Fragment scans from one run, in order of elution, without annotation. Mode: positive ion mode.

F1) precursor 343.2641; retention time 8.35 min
121.097=22 / 123.075=21 / 131.081=33 / 133.095=21 / 139.069=26 / 141.086=26 / 147.113=34 / 154.118=25 / 155.101=83 / 156.098=23 / 163.071=21 / 163.107=41 / 163.145=20 / 170.114=26 / 172.128=26 / 176.923=24 / 204.932=31 / 219.205=20 / 240.229=100 / 255.229=30 / 261.219=23 / 269.190=29 / 282.276=24 / 283.259=37 / 296.294=53 / 297.292=22 / 325.254=28 / 340.357=21

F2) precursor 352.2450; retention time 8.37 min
127.088=7 / 165.108=4 / 171.150=5 / 172.129=7 / 194.111=15 / 199.183=5 / 234.107=5 / 236.123=9 / 241.231=5 / 259.243=5 / 275.200=11 / 292.225=25 / 293.208=25 / 309.295=7 / 310.236=10 / 311.311=79 / 312.313=22 / 329.322=100 / 330.325=25 / 350.229=19 / 352.244=18

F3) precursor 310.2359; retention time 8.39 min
121.096=19 / 133.096=18 / 135.111=18 / 137.091=12 / 145.096=17 / 149.091=25 / 151.107=11 / 155.102=24 / 159.016=84 / 159.110=11 / 161.092=11 / 163.106=23 / 163.143=11 / 165.123=31 / 167.102=13 / 169.118=12 / 177.122=13 / 179.138=19 / 181.118=34 / 193.118=22 / 195.133=11 / 215.079=17 / 247.203=100 / 248.208=11 / 275.198=23 / 293.208=14 / 296.292=13 / 308.221=26

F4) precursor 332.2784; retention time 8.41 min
121.095=38 / 123.111=44 / 125.090=34 / 133.095=44 / 135.111=26 / 137.090=48 / 142.118=25 / 147.076=28 / 149.129=28 / 151.107=30 / 153.086=28 / 153.124=26 / 155.101=100 / 156.104=38 / 159.015=39 / 159.112=40 / 161.126=63 / 164.868=33 / 168.864=25 / 170.113=44 / 172.128=26 / 247.206=22 / 249.827=29 / 254.866=35 / 284.291=59 / 285.295=22 / 313.203=34 / 330.335=33

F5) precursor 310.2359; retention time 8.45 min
121.095=13 / 123.075=14 / 131.080=18 / 133.095=23 / 135.112=22 / 145.097=27 / 147.075=13 / 147.112=12 / 149.090=22 / 153.086=13 / 159.016=72 / 159.112=21 / 163.106=54 / 165.086=32 / 165.123=47 / 169.117=40 / 177.123=12 / 179.102=60 / 179.138=17 / 181.117=36 / 183.132=13 / 191.139=23 / 207.136=12 / 233.186=15 / 247.202=100 / 248.205=19 / 275.198=37 / 293.209=19

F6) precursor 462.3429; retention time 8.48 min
118.081=19 / 140.064=12 / 141.953=11 / 154.116=31 / 155.103=15 / 169.118=12 / 169.997=15 / 171.144=32 / 188.086=23 / 198.030=14 / 206.098=17 / 207.100=10 / 231.209=10 / 244.046=12 / 252.229=11 / 261.221=13 / 277.215=31 / 283.261=100 / 284.264=11 / 290.206=68 / 291.209=21 / 292.222=17 / 294.238=28 / 325.036=11 / 336.174=17 / 426.324=11 / 430.329=12 / 460.333=10

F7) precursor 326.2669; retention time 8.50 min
119.081=47 / 121.097=43 / 123.111=42 / 125.091=33 / 131.080=44 / 133.095=34 / 135.112=60 / 137.090=40 / 139.070=31 / 141.086=32 / 147.112=60 / 149.128=49 / 151.108=35 / 156.097=73 / 159.015=37 / 159.111=31 / 161.127=32 / 163.143=39 / 165.086=74 / 165.122=61 / 175.143=45 / 179.139=100 / 183.097=30 / 189.159=40 / 200.124=41 / 215.885=39 / 245.222=52 / 277.214=31

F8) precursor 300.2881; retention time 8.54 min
113.053=28 / 132.935=28 / 137.126=17 / 149.127=21 / 154.998=27 / 159.075=17 / 159.113=16 / 169.118=16 / 171.850=17 / 172.857=46 / 173.864=17 / 176.935=19 / 180.862=22 / 181.862=16 / 189.862=37 / 190.867=32 / 198.870=19 / 199.858=32 / 200.862=26 / 204.934=30 / 207.872=23 / 212.237=26 / 215.885=20 / 256.258=23 / 280.229=17 / 283.261=100 / 284.263=37 / 300.286=75

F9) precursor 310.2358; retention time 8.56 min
149.091=18 / 163.107=5 / 169.117=5 / 179.138=12 / 191.102=4 / 247.202=100 / 248.206=20 / 275.198=7

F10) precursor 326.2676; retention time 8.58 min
121.095=58 / 123.076=35 / 123.111=30 / 133.095=50 / 135.112=49 / 137.091=56 / 139.070=59 / 147.111=100 / 151.107=27 / 153.122=34 / 154.117=34 / 161.127=35 / 163.143=49 / 165.122=46 / 167.102=31 / 175.143=63 / 179.138=82 / 193.154=29 / 195.133=34 / 198.851=29 / 219.204=27 / 245.222=35 / 247.203=42 / 248.205=28 / 249.218=28 / 263.233=35 / 282.276=35 / 284.290=25

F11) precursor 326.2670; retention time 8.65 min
109.096=44 / 119.080=43 / 121.095=65 / 125.090=38 / 133.096=52 / 135.076=30 / 135.111=34 / 137.090=27 / 137.127=27 / 147.111=100 / 149.091=51 / 151.106=26 / 156.096=24 / 159.111=27 / 161.128=77 / 163.142=41 / 165.123=40 / 167.102=23 / 175.143=34 / 179.139=92 / 189.160=27 / 215.885=26 / 219.207=26 / 245.223=37 / 261.217=25 / 277.213=23 / 279.093=24 / 284.293=28

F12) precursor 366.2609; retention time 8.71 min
194.110=11 / 320.254=100 / 321.258=13 / 324.324=14 / 366.260=11

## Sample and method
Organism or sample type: Aspergillus fumigatus
Acquired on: impact II
Medium: EG:JM
Strain: CBS144.89
Study: Aspergillus fumigatus CBS144.89 in different media
Keywords: Aspergillus fumigatus, Aspergillus, Aspergillus nidulans FGSC A4
